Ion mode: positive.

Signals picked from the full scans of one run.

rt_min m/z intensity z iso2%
10.29 154.997 1.5e1 - -
10.30 186.960 3.8e1 - -
10.30 262.227 1.4e1 - -
10.30 358.160 1.1e1 - -
10.31 130.966 3.7e1 - -
10.31 360.312 3.0e1 - -
10.31 346.297 2.5e1 - -
10.31 404.342 2.1e1 - -
10.32 404.333 1.8e1 - -
10.32 704.835 1.7e1 - -
10.32 615.311 1.2e1 - -
10.32 369.154 1.0e1 - -
10.32 708.418 9.6e0 - -
10.32 705.836 2.1e1 - -
10.32 184.987 1.8e1 - -
10.32 706.821 1.7e1 - -
10.32 406.183 1.3e1 - -
10.33 705.325 3.4e1 - -
10.34 515.326 2.4e1 1 -
10.34 365.652 1.4e1 - -
10.34 772.299 1.0e1 - -
10.35 366.146 5.1e1 - -
10.35 368.147 4.6e1 2 -
10.35 677.377 3.1e1 - -
10.35 390.321 2.7e1 - -
10.35 568.235 2.0e1 - -
10.36 569.249 2.1e1 - -
10.36 572.245 1.1e1 - -
10.37 390.328 2.2e1 - -
10.38 143.963 1.7e1 - -
10.39 381.266 3.6e1 - -
10.39 382.257 1.3e1 - -
10.40 381.261 4.3e1 - -
10.42 169.980 1.5e1 - -
10.43 100.014 1.0e1 - -
10.43 113.012 1.0e1 - -
10.43 477.280 5.0e1 - -
10.43 115.966 2.3e1 - -
10.43 158.010 1.4e1 - -
10.44 117.961 1.4e1 - -
10.45 128.954 3.6e1 - -
10.49 111.521 2.3e1 - -
10.49 184.980 1.7e1 - -
10.49 182.965 1.0e1 - -
10.49 412.212 2.0e1 - -
10.50 521.276 3.2e1 - -
10.50 171.998 1.2e1 - -
10.51 452.242 2.4e1 - -
10.51 240.099 1.4e1 - -
10.52 492.273 4.1e1 - -
10.52 111.986 1.6e1 - -
10.52 286.625 1.3e1 - -
10.53 145.942 1.2e1 - -
10.55 110.020 2.4e1 - -
10.57 659.367 4.1e1 1 -
10.57 309.209 1.9e1 - -
10.57 285.120 1.2e1 - -
10.57 734.291 1.0e1 - -
10.58 705.324 5.2e1 - -
10.58 706.825 2.4e1 - -
10.58 728.293 2.1e1 - -
10.58 707.318 2.1e1 - -
10.58 112.519 1.4e1 - -
10.58 165.988 1.2e1 - -
10.59 367.654 2.6e1 - -
10.59 577.287 1.9e1 - -
10.59 182.987 1.8e1 - -
10.59 779.306 1.4e1 - -
10.59 1375.738 1.4e1 - -
10.59 593.241 1.1e1 - -
10.60 368.144 4.0e1 2 -
10.60 704.334 3.7e1 2 -
10.60 243.212 2.6e1 - -
10.60 366.148 2.4e1 - -
10.60 154.990 1.7e1 - -
10.60 660.372 1.6e1 - -
10.60 186.962 3.6e1 - -
10.60 707.333 2.3e1 - -
10.60 293.206 1.6e1 - -
10.60 617.282 1.5e1 - -
10.60 1406.676 1.0e1 - -
10.61 733.293 2.7e1 - -
10.61 677.379 2.4e1 - -
10.61 358.154 1.7e1 - -
10.61 568.233 1.1e1 - -
10.62 515.322 4.4e1 1 -
10.62 731.774 1.0e1 - -
10.63 468.319 1.5e1 - -
10.63 365.648 9.9e0 - -
10.65 577.276 2.1e1 - -
10.65 595.287 2.7e1 - -
10.66 468.308 1.8e1 - -
10.66 596.301 1.4e1 - -
10.67 154.992 1.9e1 - -
10.67 241.882 1.4e1 - -
10.67 159.967 1.2e1 - -
10.68 141.959 3.5e1 - -
10.69 141.983 2.2e1 - -
10.71 111.985 2.2e1 - -
10.71 140.998 1.2e1 - -
10.72 286.621 1.5e1 - -
10.72 450.228 1.2e1 - -
10.73 128.953 4.0e1 - -
10.73 452.242 3.0e1 - -
10.73 117.962 1.1e1 - -
10.74 143.961 2.1e1 - -
10.74 241.886 2.1e1 - -
10.75 540.309 3.6e1 - -
10.75 171.996 1.3e1 - -
10.76 275.201 5.2e1 - -
10.76 141.965 4.5e1 - -
10.76 492.274 3.7e1 1 -
10.77 112.518 1.5e1 - -
10.78 139.989 3.6e1 - -
10.78 110.018 3.5e1 - -
10.78 186.961 3.0e1 - -
10.83 130.969 4.1e1 - -
10.83 186.967 3.9e1 - -
10.84 184.990 2.1e1 - -
10.84 117.955 1.4e1 - -
10.86 521.268 1.3e1 - -
10.87 141.961 5.0e1 - -
10.87 139.992 3.1e1 - -
10.87 100.013 1.3e1 - -
10.88 184.985 2.2e1 - -
10.90 117.964 1.4e1 - -
10.91 111.981 1.7e1 - -
10.95 143.962 2.7e1 - -
10.96 577.274 3.1e1 - -
10.96 159.964 1.4e1 - -
10.97 117.961 1.1e1 - -
10.98 186.962 3.6e1 - -
10.98 112.966 1.5e1 - -
10.98 330.129 1.5e1 - -
11.00 577.285 3.7e1 - -
11.00 139.991 3.3e1 - -
11.00 595.287 1.8e1 1 -
11.01 348.141 2.3e1 - -
11.01 578.275 1.6e1 - -
11.01 617.268 1.5e1 - -
11.02 115.967 2.3e1 - -
11.02 353.141 1.2e1 - -
11.04 140.997 1.7e1 - -
11.05 159.971 1.1e1 - -
11.06 184.985 2.5e1 - -
11.08 186.958 3.6e1 - -
11.09 186.965 3.6e1 - -
11.10 115.964 2.2e1 - -
11.10 113.016 1.6e1 - -
11.10 169.980 1.2e1 - -
11.11 558.170 3.4e1 - -
11.11 559.178 2.5e1 - -
11.12 561.165 1.7e1 - -
11.13 335.254 2.0e1 - -
11.13 241.200 9.5e0 - -
11.14 560.173 1.3e1 - -
11.14 100.012 1.0e1 - -
11.15 1010.508 1.3e1 - -
11.16 558.177 3.8e1 - -
11.16 528.244 2.9e1 1 -
11.16 549.200 1.0e1 - -
11.17 561.185 2.4e1 - -
11.17 488.249 2.1e1 - -
11.17 469.125 1.5e1 - -
11.18 469.235 3.7e1 - -
11.18 494.327 1.8e1 - -
11.18 281.089 1.3e1 - -
11.18 467.139 1.3e1 - -
11.18 461.187 1.2e1 - -
11.18 392.179 1.1e1 - -
11.18 300.977 1.0e1 - -
11.19 111.520 3.0e1 - -
11.19 259.209 9.3e0 - -
11.20 184.985 2.7e1 - -
11.20 141.964 4.2e1 - -
11.20 128.955 3.3e1 - -
11.21 186.964 3.7e1 - -
11.23 139.987 3.3e1 - -
11.24 337.275 4.3e1 - -
11.24 291.191 1.5e1 - -
11.25 287.632 1.6e1 - -
11.25 165.988 9.7e0 - -
11.26 186.967 3.1e1 - -
11.27 542.317 4.8e1 - -
11.27 412.205 2.6e1 - -
11.27 619.260 1.7e1 - -
11.27 240.100 1.6e1 - -
11.28 143.963 2.4e1 - -
11.28 112.516 1.7e1 - -
11.28 543.329 1.6e1 - -
11.28 112.963 1.2e1 - -
11.29 288.633 1.6e1 - -
11.30 581.277 2.3e1 - -
11.31 113.014 1.7e1 - -
11.32 638.209 1.7e1 - -
11.32 117.963 1.3e1 - -
11.33 335.263 3.4e1 - -
11.34 632.194 4.6e1 - -
11.34 634.209 2.4e1 - -
11.34 112.521 1.6e1 - -
